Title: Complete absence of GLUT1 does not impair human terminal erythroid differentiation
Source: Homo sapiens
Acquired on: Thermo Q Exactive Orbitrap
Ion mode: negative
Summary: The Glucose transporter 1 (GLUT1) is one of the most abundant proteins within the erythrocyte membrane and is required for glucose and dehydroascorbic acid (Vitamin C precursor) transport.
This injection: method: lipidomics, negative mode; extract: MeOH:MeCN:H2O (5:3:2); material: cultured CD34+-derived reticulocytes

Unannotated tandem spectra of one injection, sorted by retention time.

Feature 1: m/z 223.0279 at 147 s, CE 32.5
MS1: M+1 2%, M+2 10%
over 20%: m/z 223.0278
up to 20%: m/z 52.0824 61.9867 74.9892 173.1307 204.2397 206.9978 215.9938

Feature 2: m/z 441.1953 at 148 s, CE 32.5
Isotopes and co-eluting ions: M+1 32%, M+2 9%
over 20%: m/z 441.1949
up to 20%: m/z 53.0314 92.0977 92.1029 226.9619 423.1846

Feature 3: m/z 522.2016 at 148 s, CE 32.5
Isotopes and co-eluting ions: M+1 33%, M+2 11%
over 20%: m/z 61.9868
up to 20%: m/z 50.7541 94.8390 107.3556 147.3995 194.6892 377.8135 399.5435

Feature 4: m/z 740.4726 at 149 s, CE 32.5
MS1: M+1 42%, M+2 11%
over 20%: m/z 171.1018 255.2328
up to 20%: m/z 63.9442 79.0650 92.1004 116.9188 117.9536 129.9265 335.8753 463.0102 466.6597 534.2277

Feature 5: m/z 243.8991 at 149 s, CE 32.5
over 20%: m/z 61.9869 197.9058
up to 20%: m/z 92.0990 115.9192 151.9120 243.8993

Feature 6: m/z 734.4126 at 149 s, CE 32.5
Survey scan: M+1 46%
over 20%: m/z 61.9868
up to 20%: m/z 79.0668 81.8966 92.1013 131.8962

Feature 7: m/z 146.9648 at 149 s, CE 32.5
over 20%: m/z 61.9868

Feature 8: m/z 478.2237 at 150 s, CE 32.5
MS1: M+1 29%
over 20%: m/z 256.0619 272.0926 281.2493 478.2241
up to 20%: m/z 92.0995 133.9073 136.0047 142.1650 169.0718 207.2573 224.2409 312.9513 359.8419

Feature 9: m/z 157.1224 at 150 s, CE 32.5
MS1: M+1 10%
over 20%: m/z 113.9248 157.1222
up to 20%: m/z 57.0331 59.0123 86.0608 92.1015 97.0641 98.9377 113.0958 114.9328 139.0751

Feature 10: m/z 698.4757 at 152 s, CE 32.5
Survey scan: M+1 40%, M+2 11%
over 20%: m/z 61.9869 92.1013
up to 20%: m/z 188.1081 340.1731 662.5324

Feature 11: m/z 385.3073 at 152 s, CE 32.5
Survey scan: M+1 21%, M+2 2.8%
over 20%: m/z 59.0123
up to 20%: m/z 87.0549 109.8885 160.1950 297.2929 325.2856

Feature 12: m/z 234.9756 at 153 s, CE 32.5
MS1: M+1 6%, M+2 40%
over 20%: m/z 59.0123
up to 20%: m/z 131.9716 148.9380 207.9519 234.9756

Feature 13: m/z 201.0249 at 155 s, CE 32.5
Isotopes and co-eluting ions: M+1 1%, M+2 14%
over 20%: m/z 59.0123
up to 20%: m/z 92.0995 99.9244 157.0344 159.0142 201.0250

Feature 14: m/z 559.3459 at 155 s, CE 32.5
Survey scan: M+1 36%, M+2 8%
over 20%: m/z 59.0124 199.0792 559.3472
up to 20%: m/z 90.0281 92.0991 115.1171 178.8165 180.0645 193.2136 227.0113 268.1674 269.1580 277.1816 299.1671 387.1270 427.3283

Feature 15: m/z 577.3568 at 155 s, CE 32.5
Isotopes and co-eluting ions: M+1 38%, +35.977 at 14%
over 20%: m/z 59.0123 199.0791 277.1807 559.3452
up to 20%: m/z 92.1011 95.9896 177.0212 196.1814 199.1159 205.1588 247.0996 251.1847 259.1711 269.1579 299.1672 317.1792 432.3842

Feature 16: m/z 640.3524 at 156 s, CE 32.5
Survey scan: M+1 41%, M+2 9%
over 20%: m/z 61.9869
up to 20%: m/z 92.0986 92.1045 467.2154

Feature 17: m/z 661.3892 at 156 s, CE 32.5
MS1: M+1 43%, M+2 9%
over 20%: m/z 83.0236
up to 20%: m/z 92.0988 117.9106 153.9480 379.9423 622.2883

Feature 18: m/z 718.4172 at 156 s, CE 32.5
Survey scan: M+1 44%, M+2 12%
over 20%: m/z 61.9868
up to 20%: m/z 92.0996

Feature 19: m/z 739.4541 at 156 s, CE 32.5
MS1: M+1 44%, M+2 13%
over 20%: m/z 83.0236
up to 20%: m/z 92.0990

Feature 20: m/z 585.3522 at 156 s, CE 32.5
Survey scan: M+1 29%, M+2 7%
over 20%: m/z 61.9869
up to 20%: m/z 61.9558 72.9879 91.1285 92.1028 105.9085 142.1247 283.2641 284.2682 285.2706 286.2743 324.7188

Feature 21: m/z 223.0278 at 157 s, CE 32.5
over 20%: m/z 223.0279
up to 20%: m/z 51.0690 92.1017 133.9009

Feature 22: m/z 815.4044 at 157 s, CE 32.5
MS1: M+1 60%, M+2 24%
over 20%: m/z 92.1002 100.9321 115.9194 158.9745
up to 20%: m/z 116.9262 375.3521 379.2176 550.4040

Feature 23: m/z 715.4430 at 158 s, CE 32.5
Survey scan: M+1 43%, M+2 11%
over 20%: m/z 61.0013 146.1499 171.9222 303.6895 365.9205 625.7128

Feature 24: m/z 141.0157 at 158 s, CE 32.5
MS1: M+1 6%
over 20%: m/z 59.0123

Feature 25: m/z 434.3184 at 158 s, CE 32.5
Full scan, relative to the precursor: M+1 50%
over 20%: m/z 419.2940 434.3188
up to 20%: m/z 59.0123 63.9290 92.0989 111.1412 179.0137 179.9817

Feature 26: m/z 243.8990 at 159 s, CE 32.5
over 20%: m/z 61.9869 197.9057
up to 20%: m/z 115.9195 151.9117 243.8994

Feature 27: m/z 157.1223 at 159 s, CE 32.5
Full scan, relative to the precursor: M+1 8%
over 20%: m/z 113.9248 157.1223
up to 20%: m/z 59.0124 92.0981 92.1026 98.9376 113.0957 114.9330 134.8391

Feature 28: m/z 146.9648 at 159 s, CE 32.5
over 20%: m/z 61.9869

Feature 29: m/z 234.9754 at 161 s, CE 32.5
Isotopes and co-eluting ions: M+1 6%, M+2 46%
over 20%: m/z 59.0124
up to 20%: m/z 92.0996 148.9375 175.9621 207.9515

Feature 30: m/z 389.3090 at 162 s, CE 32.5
over 20%: m/z 59.0124
up to 20%: m/z 92.0993 117.1498 142.0240 159.9638 215.0640 225.2826 363.1543 387.2963

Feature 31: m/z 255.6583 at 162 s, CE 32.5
over 20%: m/z 92.0992

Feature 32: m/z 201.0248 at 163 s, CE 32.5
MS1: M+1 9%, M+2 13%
over 20%: m/z 59.0124
up to 20%: m/z 99.9246 157.0349 159.0143 201.0250

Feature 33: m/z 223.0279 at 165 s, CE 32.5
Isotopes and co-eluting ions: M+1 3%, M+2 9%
over 20%: m/z 223.0279
up to 20%: m/z 59.0123 61.9869 63.9370 64.8938 92.1012 93.0001 201.1309 206.9987

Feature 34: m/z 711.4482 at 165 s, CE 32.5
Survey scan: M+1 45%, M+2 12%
over 20%: m/z 59.0124 61.0828 68.9580 73.0280 92.1026 116.0678 130.9882 176.2111 277.1802 683.1353

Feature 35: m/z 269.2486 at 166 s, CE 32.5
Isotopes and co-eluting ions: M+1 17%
over 20%: m/z 269.2486
up to 20%: m/z 172.8748

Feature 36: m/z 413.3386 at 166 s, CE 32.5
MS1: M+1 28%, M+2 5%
over 20%: m/z 59.0123 325.3214
up to 20%: m/z 60.0590 179.1329 220.8835 255.7483 353.3178

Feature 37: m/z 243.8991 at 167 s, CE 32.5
over 20%: m/z 61.9869 197.9058
up to 20%: m/z 92.0972 92.1024 115.9193 151.9120 243.8987

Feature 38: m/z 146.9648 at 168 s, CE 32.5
over 20%: m/z 61.9869

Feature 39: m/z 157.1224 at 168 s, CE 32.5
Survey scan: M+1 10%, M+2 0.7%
over 20%: m/z 113.9249 157.1223
up to 20%: m/z 59.0124 67.0315 92.0992 97.0644 98.9376 111.1332 113.0962 114.9326 141.0284

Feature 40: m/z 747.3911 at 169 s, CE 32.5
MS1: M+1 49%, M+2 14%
over 20%: m/z 59.0124
up to 20%: m/z 100.9225 128.0487 249.8256 275.0648 283.0655

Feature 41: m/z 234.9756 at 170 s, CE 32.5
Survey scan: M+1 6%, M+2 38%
over 20%: m/z 59.0124
up to 20%: m/z 92.1002 92.1053 148.9382 175.9622 207.9514

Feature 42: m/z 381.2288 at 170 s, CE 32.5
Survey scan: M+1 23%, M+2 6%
over 20%: m/z 311.1508 381.2287
up to 20%: m/z 66.0280 68.0901 92.9839 359.7585 366.9307

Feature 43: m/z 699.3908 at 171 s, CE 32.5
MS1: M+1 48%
over 20%: m/z 59.0124
up to 20%: m/z 85.8795 195.8876 276.0077 348.1872 463.7420

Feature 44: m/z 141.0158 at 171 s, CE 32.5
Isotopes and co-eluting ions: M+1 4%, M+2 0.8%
over 20%: m/z 59.0124

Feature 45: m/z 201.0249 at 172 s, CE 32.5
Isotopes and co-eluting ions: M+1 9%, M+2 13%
over 20%: m/z 59.0124
up to 20%: m/z 92.1015 99.9244 157.0348 201.0246

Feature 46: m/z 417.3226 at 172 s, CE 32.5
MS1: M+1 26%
over 20%: m/z 59.0124
up to 20%: m/z 195.2367 352.7267 355.7074

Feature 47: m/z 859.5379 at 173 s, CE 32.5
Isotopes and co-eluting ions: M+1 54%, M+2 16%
over 20%: m/z 172.0283 221.1182 277.1810 280.8113 333.1717 551.3370 641.3740

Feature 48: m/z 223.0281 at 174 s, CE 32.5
over 20%: m/z 223.0280
up to 20%: m/z 59.0123 61.9869 74.9893 92.1021

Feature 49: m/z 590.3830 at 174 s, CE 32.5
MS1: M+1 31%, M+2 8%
over 20%: m/z 143.1066 267.2335 284.2678
up to 20%: m/z 69.9270 92.0995 243.1218 454.9393 547.6295

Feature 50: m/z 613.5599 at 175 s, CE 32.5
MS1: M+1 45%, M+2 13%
over 20%: m/z 283.2643
up to 20%: m/z 92.0988 92.1037 161.0253 231.1344 362.2336 556.8464 587.4129

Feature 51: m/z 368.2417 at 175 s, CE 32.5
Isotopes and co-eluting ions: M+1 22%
over 20%: m/z 61.9869
up to 20%: m/z 71.9516 74.0929 83.0271 316.2002

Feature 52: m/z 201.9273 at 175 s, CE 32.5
over 20%: m/z 59.0125 61.9868 116.9271

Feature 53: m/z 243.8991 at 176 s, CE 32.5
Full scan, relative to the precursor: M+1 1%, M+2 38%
over 20%: m/z 61.9869 197.9058
up to 20%: m/z 115.9196 243.8994

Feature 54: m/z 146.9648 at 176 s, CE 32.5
over 20%: m/z 61.9869

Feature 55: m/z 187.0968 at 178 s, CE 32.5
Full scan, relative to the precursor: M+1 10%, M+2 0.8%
over 20%: m/z 125.0959 187.0968
up to 20%: m/z 97.0645 123.0801 143.1067

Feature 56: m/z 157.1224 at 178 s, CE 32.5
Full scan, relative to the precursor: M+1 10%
over 20%: m/z 113.9248 157.1222
up to 20%: m/z 55.0285 57.0331 58.9244 59.0124 68.0825 98.9379 111.0800 113.0957 114.9329 131.0620 139.0757 142.1052

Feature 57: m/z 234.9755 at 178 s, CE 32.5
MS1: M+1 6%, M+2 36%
over 20%: m/z 59.0123
up to 20%: m/z 92.0984 92.1042 131.9712 148.9378 207.9522

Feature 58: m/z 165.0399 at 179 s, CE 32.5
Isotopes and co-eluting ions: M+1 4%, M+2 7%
over 20%: m/z 149.0084
up to 20%: m/z 74.9892 91.0207 92.1032 92.9998 165.0399

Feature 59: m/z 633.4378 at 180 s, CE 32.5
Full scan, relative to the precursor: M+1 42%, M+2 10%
over 20%: m/z 59.0124
up to 20%: m/z 52.0818 55.9757 92.1031 259.0927

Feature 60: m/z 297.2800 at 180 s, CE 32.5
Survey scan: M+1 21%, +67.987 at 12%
over 20%: m/z 297.2796
up to 20%: m/z 84.9171

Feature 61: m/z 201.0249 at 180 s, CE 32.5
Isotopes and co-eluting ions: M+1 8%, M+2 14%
over 20%: m/z 59.0124
up to 20%: m/z 99.9245 125.0965 157.0231 157.0347 159.0145 180.9708 201.0248

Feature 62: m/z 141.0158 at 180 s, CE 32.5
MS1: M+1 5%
over 20%: m/z 59.0124

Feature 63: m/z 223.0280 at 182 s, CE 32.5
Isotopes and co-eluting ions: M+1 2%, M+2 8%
over 20%: m/z 223.0277
up to 20%: m/z 59.0124 61.9869 74.9890 82.0402 100.1229
